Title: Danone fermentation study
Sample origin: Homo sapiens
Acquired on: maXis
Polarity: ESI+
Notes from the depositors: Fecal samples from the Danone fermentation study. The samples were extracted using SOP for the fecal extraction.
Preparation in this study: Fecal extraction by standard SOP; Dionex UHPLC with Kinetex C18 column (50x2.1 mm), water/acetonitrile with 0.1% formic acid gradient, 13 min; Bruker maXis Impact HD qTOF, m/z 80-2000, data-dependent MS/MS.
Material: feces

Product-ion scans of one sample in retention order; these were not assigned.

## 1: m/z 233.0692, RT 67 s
105.034 [100]
109.071 [62]
133.006 [44]
144.080 [40]
164.079 [65]
168.067 [50]
179.006 [38]
194.089 [38]
209.065 [44]
210.074 [46]
210.936 [35]
215.078 [38]

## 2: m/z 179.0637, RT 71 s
98.984 [39]
121.033 [30]
126.038 [45]
127.054 [44]
150.016 [100]
162.999 [36]
167.024 [35]
168.035 [85]

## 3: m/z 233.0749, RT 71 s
105.031 [11]
113.966 [9]
119.918 [9]
137.045 [7]
144.078 [8]
145.081 [8]
157.055 [8]
160.995 [11]
163.026 [7]
165.991 [7]
168.001 [8]
197.015 [14]
205.020 [7]
211.034 [8]
215.026 [7]
215.070 [10]
217.107 [10]
233.076 [100]

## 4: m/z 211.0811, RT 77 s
105.032 [33]
106.036 [8]
107.087 [6]
123.102 [7]
133.099 [7]
136.075 [8]
139.117 [7]
148.077 [7]
148.116 [6]
149.058 [100]
154.059 [8]
160.043 [9]
166.096 [9]
169.088 [4]
184.102 [5]
195.002 [9]
195.113 [6]

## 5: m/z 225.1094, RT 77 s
83.082 [6]
84.962 [7]
105.034 [7]
119.050 [6]
121.064 [8]
124.050 [7]
134.092 [5]
135.100 [6]
150.892 [5]
151.072 [6]
163.032 [6]
173.058 [8]
183.043 [7]
185.977 [6]
200.973 [7]
207.054 [6]
212.988 [6]
225.110 [100]

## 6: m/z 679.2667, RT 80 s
139.048 [3]
203.087 [3]
247.048 [3]
325.959 [2]
337.106 [65]
338.112 [9]
340.113 [3]
350.435 [2]
365.098 [5]
365.136 [100]
366.143 [21]
367.146 [3]
369.107 [2]
442.815 [3]
445.109 [2]
559.052 [2]
594.034 [3]
646.100 [2]

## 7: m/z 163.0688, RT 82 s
91.055 [14]
105.034 [100]
117.982 [15]
121.035 [9]
121.069 [19]
123.085 [16]
130.048 [17]
139.037 [15]
139.982 [9]
145.088 [20]
148.016 [13]
148.053 [8]

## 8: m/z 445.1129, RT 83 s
105.034 [7]
187.041 [8]
192.909 [8]
217.098 [10]
222.952 [7]
227.085 [8]
233.079 [8]
241.047 [7]
279.114 [7]
303.088 [11]
333.075 [8]
371.092 [7]
373.088 [7]
384.078 [7]
440.994 [8]
443.065 [11]
443.114 [8]
445.111 [100]

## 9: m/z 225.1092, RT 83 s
105.031 [6]
131.979 [8]
141.958 [15]
146.995 [9]
150.986 [6]
153.053 [8]
155.128 [8]
163.110 [7]
163.941 [6]
168.056 [7]
179.023 [6]
200.970 [12]
207.066 [9]
207.103 [6]
208.028 [7]
208.108 [9]
223.097 [9]
225.108 [100]

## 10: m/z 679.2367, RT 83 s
105.030 [4]
108.062 [3]
246.056 [3]
290.027 [3]
292.094 [3]
300.964 [3]
337.106 [66]
338.109 [14]
365.083 [4]
365.135 [100]
366.138 [20]
367.134 [4]
380.853 [3]
395.025 [3]
463.048 [3]
571.552 [3]
589.949 [3]
599.157 [3]

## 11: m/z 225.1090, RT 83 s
75.041 [7]
95.048 [6]
97.062 [5]
97.972 [7]
105.034 [17]
146.072 [8]
159.976 [12]
169.081 [13]
172.952 [5]
191.114 [8]
197.056 [6]
197.084 [8]
201.010 [8]
209.121 [5]
211.046 [11]
212.957 [6]
217.082 [9]
225.108 [100]

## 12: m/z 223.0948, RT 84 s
96.999 [13]
97.968 [8]
105.037 [12]
142.953 [5]
149.022 [5]
163.052 [6]
173.066 [7]
175.028 [7]
179.037 [10]
179.067 [6]
184.931 [6]
194.052 [7]
196.049 [8]
197.011 [7]
201.107 [9]
212.102 [12]
216.977 [6]
223.095 [100]

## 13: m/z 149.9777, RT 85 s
99.080 [7]
105.033 [71]
116.971 [9]
122.017 [12]
132.003 [8]
133.064 [9]
134.952 [7]
135.047 [15]
138.042 [15]
144.845 [12]
144.984 [11]
149.976 [100]

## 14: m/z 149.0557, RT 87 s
77.039 [1]
78.941 [1]
97.005 [1]
105.033 [24]
106.037 [1]
115.970 [1]
130.086 [2]
130.122 [2]
141.090 [1]
143.036 [1]
144.989 [2]
147.052 [2]
149.059 [100]

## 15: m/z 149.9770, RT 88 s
76.962 [14]
79.055 [9]
88.945 [8]
95.086 [11]
99.000 [14]
105.033 [64]
105.071 [6]
106.034 [10]
113.958 [10]
113.979 [6]
114.043 [7]
116.997 [7]
123.082 [7]
149.978 [100]

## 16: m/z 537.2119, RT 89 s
155.071 [2]
180.041 [2]
223.095 [4]
225.109 [15]
226.112 [2]
257.070 [2]
259.051 [2]
337.106 [100]
337.165 [2]
338.106 [15]
339.105 [2]
355.229 [2]
365.136 [3]
377.127 [2]
389.045 [2]
434.094 [2]
436.152 [2]
516.506 [3]

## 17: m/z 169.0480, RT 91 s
95.089 [6]
99.044 [9]
103.040 [9]
109.028 [5]
123.044 [18]
123.081 [11]
124.042 [8]
126.033 [7]
133.056 [8]
133.089 [6]
140.034 [7]
141.055 [20]
144.961 [6]
145.049 [9]
148.017 [9]
150.016 [6]
160.058 [7]
169.049 [100]

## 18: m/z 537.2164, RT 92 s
223.090 [3]
224.160 [2]
225.112 [11]
226.108 [2]
239.057 [1]
261.055 [2]
291.100 [2]
337.004 [2]
337.104 [100]
337.984 [2]
338.109 [17]
339.105 [4]
340.117 [2]
365.133 [6]
433.044 [2]
458.514 [1]
479.094 [1]
510.006 [1]

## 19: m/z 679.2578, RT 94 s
262.069 [3]
291.060 [2]
291.083 [3]
325.000 [3]
337.104 [60]
338.106 [8]
339.109 [3]
343.921 [3]
365.135 [100]
366.140 [16]
367.143 [3]
407.059 [3]
408.014 [3]
513.495 [4]
533.151 [3]
566.022 [3]
591.137 [3]
624.021 [3]

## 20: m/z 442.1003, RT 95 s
105.034 [72]
123.043 [79]
139.038 [75]
161.052 [46]
163.077 [85]
223.092 [59]
224.106 [66]
227.021 [51]
262.716 [44]
274.075 [64]
275.026 [46]
277.108 [41]
291.093 [100]
311.823 [48]
322.074 [51]
365.032 [43]
387.176 [46]
423.256 [43]

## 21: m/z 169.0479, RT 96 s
81.035 [7]
109.029 [15]
109.072 [9]
111.041 [9]
112.010 [7]
113.037 [9]
117.041 [8]
124.008 [6]
124.074 [13]
126.032 [21]
127.036 [6]
139.176 [14]
141.053 [61]
142.059 [7]
147.051 [8]
151.018 [7]
151.077 [24]
169.050 [100]

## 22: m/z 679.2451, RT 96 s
121.028 [2]
139.042 [2]
142.983 [2]
255.071 [2]
271.004 [2]
337.104 [46]
338.105 [15]
340.120 [2]
365.137 [100]
366.143 [17]
366.780 [2]
367.151 [2]
405.058 [2]
406.119 [3]
438.691 [2]
527.105 [2]
555.588 [2]
634.208 [2]

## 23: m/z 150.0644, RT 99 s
90.027 [21]
91.053 [17]
105.035 [100]
105.964 [11]
106.036 [29]
127.985 [18]
133.083 [9]
150.061 [51]

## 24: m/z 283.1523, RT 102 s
100.045 [5]
105.033 [10]
121.106 [5]
122.057 [5]
160.006 [7]
168.068 [5]
197.134 [7]
199.117 [6]
205.098 [5]
218.018 [6]
223.255 [5]
226.925 [5]
247.232 [5]
258.914 [9]
265.137 [15]
267.047 [6]
281.251 [6]
283.153 [100]

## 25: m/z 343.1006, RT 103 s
97.910 [3]
105.035 [13]
109.990 [3]
139.072 [2]
144.992 [2]
155.072 [3]
159.035 [2]
160.998 [3]
163.075 [100]
164.075 [10]
165.082 [6]
181.017 [2]
181.047 [10]
187.035 [2]
237.049 [3]
273.871 [2]
310.965 [2]
323.194 [2]

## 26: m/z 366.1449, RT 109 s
109.096 [6]
139.038 [8]
153.025 [6]
163.081 [6]
184.106 [6]
211.077 [7]
212.069 [7]
222.057 [5]
236.962 [5]
237.054 [7]
252.092 [5]
259.156 [6]
267.065 [6]
289.155 [6]
301.076 [10]
321.121 [33]
322.131 [6]
366.140 [100]

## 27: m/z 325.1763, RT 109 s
113.021 [5]
161.058 [5]
197.057 [7]
207.112 [24]
208.107 [5]
210.966 [6]
212.112 [5]
215.092 [5]
236.085 [5]
242.031 [6]
243.879 [5]
247.055 [7]
257.093 [6]
272.059 [7]
280.164 [9]
285.080 [9]
323.135 [6]
325.176 [100]

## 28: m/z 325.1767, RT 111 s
126.054 [10]
130.052 [17]
137.026 [11]
145.029 [9]
157.084 [15]
161.036 [11]
181.028 [9]
181.085 [10]
189.097 [12]
207.117 [16]
210.793 [11]
261.025 [9]
280.166 [12]
281.150 [10]
308.145 [10]
323.154 [10]
323.198 [11]
325.177 [100]

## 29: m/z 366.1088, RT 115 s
81.033 [16]
115.077 [26]
153.055 [28]
174.034 [17]
177.007 [18]
177.079 [16]
181.100 [23]
185.079 [100]
195.102 [20]
219.015 [16]
233.045 [17]
253.075 [17]
255.140 [18]
273.107 [23]
274.068 [17]
285.071 [22]
294.093 [18]
347.162 [26]

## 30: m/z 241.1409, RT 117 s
124.084 [10]
136.932 [6]
146.098 [7]
155.111 [7]
167.082 [6]
171.030 [8]
181.051 [11]
181.085 [7]
182.054 [8]
187.101 [9]
193.144 [7]
195.090 [6]
197.007 [9]
207.141 [12]
209.033 [6]
219.012 [7]
220.102 [6]
241.141 [100]

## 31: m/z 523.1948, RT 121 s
142.983 [4]
174.058 [4]
181.050 [6]
209.076 [21]
267.118 [4]
301.192 [4]
307.119 [3]
332.190 [4]
336.943 [4]
337.030 [4]
337.105 [100]
338.106 [24]
339.110 [7]
365.131 [6]
365.164 [3]
430.130 [4]
520.630 [3]
521.225 [4]

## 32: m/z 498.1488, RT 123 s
115.041 [5]
133.048 [8]
153.054 [18]
154.062 [8]
170.057 [7]
185.081 [100]
186.085 [6]
209.083 [10]
227.092 [13]
263.090 [3]
281.098 [8]
299.111 [7]
317.085 [4]
317.122 [12]
347.136 [4]
351.102 [3]
406.129 [4]
498.152 [42]

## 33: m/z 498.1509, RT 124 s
115.039 [13]
133.050 [18]
153.054 [21]
154.063 [9]
185.081 [100]
186.084 [11]
197.080 [6]
209.082 [19]
219.020 [9]
227.089 [28]
268.071 [7]
281.102 [11]
299.112 [8]
317.121 [13]
337.104 [8]
347.133 [6]
453.139 [7]
498.153 [64]

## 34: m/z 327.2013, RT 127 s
89.060 [91]
90.063 [8]
103.855 [6]
110.072 [6]
111.058 [7]
133.086 [91]
134.091 [12]
149.060 [7]
177.114 [26]
178.115 [6]
180.109 [6]
183.034 [5]
239.147 [8]
269.102 [9]
271.932 [6]
325.133 [9]
325.157 [8]
327.197 [100]

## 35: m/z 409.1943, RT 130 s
109.073 [5]
151.077 [4]
162.108 [7]
176.054 [6]
191.122 [5]
223.092 [5]
233.079 [9]
245.086 [6]
273.161 [6]
282.150 [5]
285.106 [5]
290.156 [5]
299.139 [5]
337.077 [5]
391.194 [40]
407.161 [5]
407.193 [4]
409.195 [100]

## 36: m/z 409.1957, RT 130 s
99.990 [6]
111.097 [8]
146.050 [6]
149.063 [8]
163.071 [6]
175.037 [5]
219.074 [7]
225.116 [9]
234.096 [6]
237.103 [10]
241.140 [7]
295.166 [6]
318.121 [8]
319.332 [6]
347.109 [8]
391.202 [28]
392.195 [6]
409.199 [100]

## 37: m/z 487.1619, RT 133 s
105.032 [2]
207.098 [3]
209.080 [50]
209.117 [3]
211.148 [4]
238.112 [3]
241.136 [5]
257.075 [4]
281.138 [3]
285.075 [4]
301.074 [100]
302.077 [16]
302.155 [2]
303.057 [3]
347.110 [2]
467.702 [3]
485.215 [3]
485.242 [3]

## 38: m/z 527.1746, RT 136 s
105.035 [14]
117.069 [9]
137.020 [8]
176.045 [10]
213.120 [9]
222.080 [10]
233.093 [11]
265.104 [22]
283.122 [11]
283.157 [24]
337.105 [29]
338.102 [15]
355.195 [13]
365.126 [9]
367.139 [14]
465.173 [11]
525.216 [9]
527.177 [100]

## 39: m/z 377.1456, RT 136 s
81.032 [7]
140.999 [4]
149.059 [6]
150.054 [6]
172.090 [10]
181.049 [4]
198.066 [5]
205.056 [4]
207.067 [7]
216.077 [5]
217.078 [4]
225.076 [4]
243.090 [55]
244.092 [9]
340.118 [4]
359.140 [4]
375.157 [4]
377.147 [100]

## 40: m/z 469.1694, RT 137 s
122.058 [14]
155.076 [27]
201.039 [17]
209.083 [15]
232.069 [19]
234.085 [25]
243.023 [17]
243.089 [26]
249.082 [14]
259.080 [22]
261.113 [22]
283.155 [48]
284.152 [15]
322.069 [14]
356.420 [17]
440.162 [19]
451.213 [18]
469.167 [100]

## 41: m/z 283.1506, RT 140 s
90.061 [2]
118.032 [2]
141.072 [2]
158.089 [2]
167.068 [2]
172.060 [2]
190.096 [2]
193.086 [3]
203.075 [2]
223.092 [2]
240.995 [2]
249.145 [2]
261.069 [4]
265.143 [5]
266.145 [2]
267.054 [2]
281.138 [8]
283.152 [100]

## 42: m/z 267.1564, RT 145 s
96.081 [7]
111.119 [4]
162.070 [3]
162.101 [5]
185.069 [7]
188.098 [3]
191.110 [4]
195.090 [4]
196.089 [3]
198.123 [4]
202.065 [3]
209.117 [4]
232.151 [4]
233.122 [4]
237.032 [3]
244.129 [4]
248.123 [4]
267.158 [100]

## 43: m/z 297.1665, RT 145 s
87.102 [6]
99.045 [5]
149.057 [6]
181.050 [5]
187.010 [8]
193.136 [6]
204.078 [6]
221.072 [5]
223.034 [5]
277.190 [5]
279.091 [6]
279.127 [8]
281.133 [11]
287.132 [6]
288.091 [6]
295.154 [7]
295.182 [7]
297.169 [100]

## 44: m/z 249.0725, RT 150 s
84.080 [6]
136.107 [5]
149.108 [6]
153.050 [6]
157.017 [6]
161.046 [6]
167.069 [5]
169.070 [11]
186.129 [7]
189.055 [5]
192.087 [6]
200.128 [7]
202.119 [6]
218.088 [12]
229.092 [8]
238.081 [5]
247.143 [6]
249.074 [100]

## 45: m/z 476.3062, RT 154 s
89.059 [35]
107.072 [14]
133.087 [58]
177.115 [14]
189.091 [16]
249.107 [18]
265.136 [13]
320.101 [28]
382.152 [16]
398.156 [13]
410.868 [17]
459.236 [16]
459.281 [100]
460.274 [17]
474.187 [14]
474.217 [17]
474.287 [13]
476.310 [52]

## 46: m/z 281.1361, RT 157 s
105.044 [2]
123.042 [3]
138.063 [2]
139.034 [3]
140.040 [2]
151.079 [2]
165.087 [7]
167.884 [2]
185.089 [2]
192.040 [2]
209.122 [2]
234.143 [2]
251.128 [6]
258.912 [2]
263.130 [3]
265.143 [2]
266.150 [2]
281.135 [100]

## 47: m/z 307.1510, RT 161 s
105.033 [8]
149.059 [6]
158.097 [5]
166.086 [6]
167.064 [6]
175.072 [5]
193.924 [5]
206.083 [5]
211.091 [5]
223.108 [5]
230.046 [5]
272.064 [5]
281.081 [6]
291.189 [7]
298.680 [10]
305.133 [17]
305.198 [5]
307.153 [100]

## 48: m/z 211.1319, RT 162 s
84.960 [14]
97.065 [9]
105.032 [13]
121.065 [17]
123.081 [9]
125.059 [46]
149.025 [10]
149.059 [59]
150.069 [14]
156.062 [7]
167.103 [7]
173.084 [7]
183.138 [12]
192.141 [13]
193.121 [43]
194.089 [9]
201.030 [7]
211.130 [100]

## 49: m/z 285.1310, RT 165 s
167.069 [9]
171.032 [8]
173.973 [13]
183.106 [9]
185.118 [8]
198.191 [9]
205.122 [12]
211.099 [10]
221.092 [10]
239.094 [8]
249.153 [10]
251.085 [9]
253.099 [9]
254.115 [8]
265.105 [9]
265.134 [14]
283.151 [15]
285.129 [100]

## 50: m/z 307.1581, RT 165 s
109.062 [36]
123.046 [46]
138.069 [37]
138.093 [55]
149.058 [42]
150.101 [29]
152.067 [45]
164.069 [100]
182.081 [50]
204.168 [40]
209.085 [30]
224.894 [30]
230.072 [30]
235.055 [31]
283.127 [33]
286.078 [30]
289.154 [39]
290.215 [53]

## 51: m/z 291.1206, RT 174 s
83.084 [14]
109.098 [7]
134.098 [7]
137.048 [7]
142.089 [8]
150.066 [7]
151.038 [8]
160.041 [5]
161.083 [6]
194.089 [6]
197.010 [6]
215.137 [7]
216.081 [6]
220.090 [8]
243.144 [6]
271.112 [7]
275.162 [6]
291.120 [100]

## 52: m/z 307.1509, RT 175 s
86.094 [8]
94.071 [4]
121.068 [3]
163.072 [6]
165.038 [3]
170.061 [4]
197.014 [4]
224.926 [4]
232.108 [4]
255.119 [6]
263.165 [4]
270.176 [3]
288.196 [5]
289.141 [5]
291.177 [5]
305.135 [28]
305.206 [4]
307.151 [100]

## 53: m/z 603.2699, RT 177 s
171.032 [1]
191.036 [1]
209.049 [3]
227.059 [15]
228.063 [3]
245.070 [31]
246.074 [3]
263.081 [40]
264.082 [4]
265.085 [1]
281.090 [2]
415.164 [100]
416.167 [23]
417.169 [5]
433.175 [7]
434.178 [1]

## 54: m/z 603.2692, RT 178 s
153.021 [1]
181.053 [3]
209.049 [7]
227.060 [18]
245.070 [35]
246.074 [3]
263.080 [38]
264.084 [5]
281.094 [2]
414.199 [2]
415.104 [2]
415.164 [100]
416.101 [1]
416.166 [19]
417.159 [2]
419.151 [1]
433.176 [6]
434.175 [2]

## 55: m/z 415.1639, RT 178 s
121.027 [10]
145.065 [5]
149.059 [13]
165.056 [19]
189.042 [12]
207.066 [13]
211.090 [5]
215.058 [5]
227.058 [29]
230.115 [5]
245.072 [51]
263.080 [89]
264.081 [11]
327.062 [5]
357.131 [29]
413.166 [6]
413.215 [10]
415.164 [100]

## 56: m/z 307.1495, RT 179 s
97.067 [3]
121.014 [3]
126.090 [9]
137.046 [4]
167.107 [4]
180.097 [2]
198.994 [3]
231.084 [4]
239.117 [3]
241.261 [2]
245.156 [3]
263.084 [3]
289.145 [3]
291.170 [10]
295.074 [3]
297.097 [2]
305.138 [11]
307.152 [100]

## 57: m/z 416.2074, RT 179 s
109.066 [8]
165.056 [27]
167.072 [8]
173.057 [10]
190.066 [8]
207.067 [21]
227.063 [10]
233.079 [10]
245.071 [10]
251.091 [29]
263.081 [11]
265.101 [11]
271.095 [8]
307.113 [8]
357.135 [45]
414.167 [9]
414.214 [13]
416.210 [100]

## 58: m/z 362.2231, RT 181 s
80.054 [28]
87.046 [18]
89.059 [100]
102.067 [46]
105.034 [12]
107.051 [12]
124.080 [16]
133.085 [77]
153.099 [12]
155.096 [25]
163.073 [72]
164.076 [20]
164.108 [13]
168.104 [22]
177.114 [66]
185.049 [28]
206.110 [11]
283.175 [10]

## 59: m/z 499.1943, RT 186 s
155.104 [7]
161.053 [6]
197.010 [8]
233.081 [6]
268.119 [6]
279.084 [7]
285.066 [5]
289.069 [6]
289.104 [8]
304.146 [6]
313.119 [6]
344.129 [6]
373.138 [7]
401.108 [6]
451.194 [6]
459.118 [7]
497.298 [8]
499.198 [100]

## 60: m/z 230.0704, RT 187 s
77.039 [3]
95.049 [2]
105.033 [55]
106.037 [7]
149.060 [18]
150.063 [15]
151.065 [3]
160.992 [6]
163.028 [7]
179.002 [12]
181.037 [5]
197.013 [20]
198.015 [2]
207.055 [7]
212.102 [4]
215.023 [27]
225.064 [10]
230.071 [100]
